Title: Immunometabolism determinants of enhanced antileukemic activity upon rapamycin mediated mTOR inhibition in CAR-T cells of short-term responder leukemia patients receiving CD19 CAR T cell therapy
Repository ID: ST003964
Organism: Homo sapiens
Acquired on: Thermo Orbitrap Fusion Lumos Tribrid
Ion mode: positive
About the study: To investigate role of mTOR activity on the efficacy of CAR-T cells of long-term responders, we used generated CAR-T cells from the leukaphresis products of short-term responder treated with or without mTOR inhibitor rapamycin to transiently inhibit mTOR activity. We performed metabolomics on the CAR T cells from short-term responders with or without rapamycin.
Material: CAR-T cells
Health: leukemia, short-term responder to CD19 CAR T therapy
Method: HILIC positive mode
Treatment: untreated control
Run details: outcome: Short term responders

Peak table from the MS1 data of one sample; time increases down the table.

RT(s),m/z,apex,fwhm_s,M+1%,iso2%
786,124.087,3.7e5,6,6,-
786,373.912,1.6e5,31,-,-
787,118.123,7.4e5,5,-,-
787,196.004,3.8e5,88,-,-
787,293.945,1.4e5,51,-,-
788,81.045,3.3e5,8,-,-
788,240.925,2.0e5,31,-,-
789,83.060,1.1e6,26,-,-
789,154.977,4.6e5,88,-,-
789,156.077,8.5e5,44,-,-
789,177.958,3.6e5,146,-,-
789,428.037,3.3e5,46,-,-
790,104.992,6.3e5,5,-,-
790,139.988,6.2e5,120,-,-
790,399.144,1.3e5,18,-,-
791,275.935,9.1e5,84,-,-
791,130.159,3.1e5,6,-,-
791,157.975,6.4e5,146,-,-
791,130.098,3.0e5,6,-,-
792,228.020,2.9e5,98,-,-
792,449.077,1.6e5,7,-,-
793,427.095,6.5e5,7,18,9
793,118.123,7.6e5,8,-,-
793,124.087,3.5e5,8,-,-
793,259.961,1.2e5,11,-,-
795,354.867,4.4e5,33,-,-
795,304.032,2.2e5,20,-,-
796,218.984,1.1e6,146,-,-
796,452.843,2.7e5,30,-,-
796,326.014,2.1e5,19,-,-
796,376.849,1.7e5,30,-,-
796,613.159,1.2e5,8,-,-
796,474.825,1.1e5,21,-,-
796,125.107,6.2e5,22,-,-
797,104.992,6.3e5,9,-,-
797,206.055,1.1e6,24,6,-
798,102.091,3.0e5,12,-,-
798,229.004,1.4e5,123,-,-
799,83.060,9.8e5,4,-,-
799,297.917,1.8e5,35,-,-
800,256.890,2.8e5,39,-,-
800,141.983,2.3e5,146,-,-
800,81.045,3.0e5,11,-,-
801,118.123,7.1e5,19,-,-
802,252.020,4.3e5,128,-,-
802,282.042,1.6e5,36,-,-
803,319.997,1.2e5,19,-,-
803,130.159,3.0e5,33,-,-
803,335.946,1.2e5,37,-,-
805,106.086,5.7e5,14,-,-
805,122.081,2.0e5,85,-,-
806,97.991,2.8e5,36,-,-
806,98.975,2.4e5,34,-,-
806,210.993,2.2e5,128,-,-
806,74.096,1.1e6,12,-,-
806,120.102,2.8e5,35,-,-
806,159.970,2.6e5,149,-,-
806,202.000,1.8e5,66,-,-
806,338.891,1.1e5,42,-,-
807,124.087,3.4e5,5,-,-
807,152.047,3.3e5,141,-,-
807,200.005,2.8e5,146,-,-
808,414.884,2.8e5,17,18,-
808,458.848,1.2e5,18,-,-
809,102.128,5.4e5,4,-,-
809,436.866,1.8e5,20,-,-
809,284.960,1.1e5,29,-,-
809,379.916,1.6e5,29,23,-
810,202.056,3.8e5,27,-,-
810,247.004,1.9e5,28,-,-
810,138.027,1.6e5,29,-,-
810,300.984,1.4e5,19,-,-
810,277.968,1.8e5,23,-,-
810,223.999,1.7e5,27,-,-
811,259.957,5.1e5,20,14,-
811,243.983,2.9e5,29,-,-
811,240.012,2.2e5,30,-,-
811,186.043,2.1e5,23,-,-
811,299.986,1.5e5,24,-,-
811,284.047,1.4e5,18,-,-
811,142.035,1.3e6,29,16,15
811,266.036,1.3e5,17,-,-
812,125.107,5.6e5,3,-,-
813,124.024,1.3e6,29,13,14
813,222.001,1.1e6,25,12,-
813,166.052,8.0e5,26,13,9
813,203.007,6.0e5,24,-,-
813,102.128,5.1e5,7,-,-
813,267.048,2.7e5,19,-,-
813,281.939,2.6e5,26,-,-
813,123.040,1.7e5,26,-,-
813,357.934,2.5e5,17,-,-
813,319.969,2.3e5,53,-,-
813,316.908,1.1e5,20,-,-
814,357.924,1.2e5,22,-,-
814,125.107,5.2e5,4,-,-
814,183.062,4.9e5,26,-,-
814,185.046,1.5e5,27,-,-
815,106.086,5.6e5,3,-,-
815,307.063,1.3e5,16,-,-
816,205.004,1.1e5,30,-,-
819,124.087,3.1e5,12,-,-
819,74.096,1.0e6,9,-,-
820,106.086,5.9e5,3,-,-
820,175.001,2.3e5,136,-,-
820,97.991,3.3e5,10,-,-
821,322.990,1.2e5,37,-,-
821,118.123,5.7e5,7,-,-
822,104.992,5.7e5,13,-,-
822,125.107,5.4e5,4,-,-
822,282.014,4.8e5,93,18,-
822,97.991,3.7e5,5,-,-
823,124.087,2.6e5,2,-,-
823,300.024,1.2e5,80,-,-
826,125.107,5.1e5,4,-,-
827,102.128,4.7e5,2,-,-
827,97.991,3.3e5,8,-,-
828,124.087,3.1e5,5,-,-
828,106.086,5.5e5,8,-,-
829,74.096,9.3e5,11,-,-
829,125.107,5.3e5,9,-,-
829,118.123,5.1e5,6,-,-
829,102.128,4.6e5,4,-,-
829,291.907,4.5e5,68,-,-
829,253.951,3.5e5,85,-,-
830,175.985,2.2e5,146,-,-
831,193.930,3.3e5,90,-,-
831,370.839,1.4e5,60,-,-
831,104.992,5.7e5,18,-,-
831,142.948,5.1e5,77,-,-
831,106.086,4.9e5,2,-,-
831,234.957,3.8e5,83,-,-
832,348.857,1.8e5,62,-,-
832,272.862,1.3e5,48,-,-
833,313.889,1.6e5,48,-,-
833,154.044,1.2e5,96,-,-
834,106.086,5.0e5,3,7,-
835,195.006,2.1e5,87,-,-
837,124.087,2.8e5,4,-,-
838,74.096,8.6e5,2,-,-
838,125.107,4.8e5,5,-,-
838,97.991,3.8e5,9,-,-
839,106.086,5.1e5,6,-,-
839,102.128,4.6e5,9,-,-
839,351.919,2.0e5,79,-,-
839,113.964,1.6e5,85,-,-
840,196.951,4.7e5,87,-,-
840,98.975,3.1e5,21,-,-
840,234.907,2.5e5,88,-,-
840,195.968,2.0e5,126,-,-
841,354.940,1.7e5,70,-,-
842,237.979,6.0e5,126,-,-
842,154.990,1.5e5,88,-,-
843,173.985,5.8e5,88,-,-
844,139.018,2.4e5,56,-,-
844,389.875,1.1e5,50,-,-
844,106.086,5.5e5,8,-,-
844,124.087,2.6e5,10,-,-
845,153.979,2.8e5,86,-,-
845,98.975,3.5e5,9,-,-
846,102.128,4.8e5,7,-,-
846,248.106,1.7e5,100,-,-
847,74.096,9.2e5,5,-,-
848,198.004,1.9e5,84,-,-
848,139.018,2.4e5,19,-,-
848,111.984,1.8e5,81,-,-
848,272.937,1.2e5,69,-,-
849,118.123,4.5e5,8,-,-
851,106.086,5.4e5,11,-,-
851,124.087,2.2e5,5,-,-
852,74.096,7.9e5,3,-,-
852,97.991,4.2e5,19,-,-
852,156.978,2.1e5,83,-,-
852,201.026,1.7e5,84,-,-
854,104.992,5.2e5,9,-,-
856,74.096,8.4e5,5,-,-
857,118.123,4.7e5,5,-,-
857,245.100,1.1e5,41,-,-
857,124.087,2.5e5,5,-,-
857,215.011,1.5e5,85,-,-
860,74.096,8.6e5,2,-,-
860,143.995,1.8e5,86,-,-
861,104.992,5.3e5,4,-,-
863,102.128,4.5e5,5,-,-
863,208.991,1.4e5,37,-,-
863,124.087,2.7e5,8,-,-
863,198.951,1.4e5,137,-,-
864,163.968,4.5e5,34,-,-
864,167.964,1.7e5,35,-,-
865,102.128,4.4e5,2,-,-
865,97.991,3.9e5,5,-,-
866,278.954,2.1e5,81,-,-
866,204.995,3.7e5,37,-,-
867,206.992,2.1e5,34,-,-
867,106.086,5.3e5,6,-,-
867,118.123,4.3e5,11,-,-
868,181.033,4.6e5,76,-,-
868,165.965,2.6e5,41,17,-
870,104.992,5.9e5,8,-,-
871,74.096,9.4e5,11,-,-
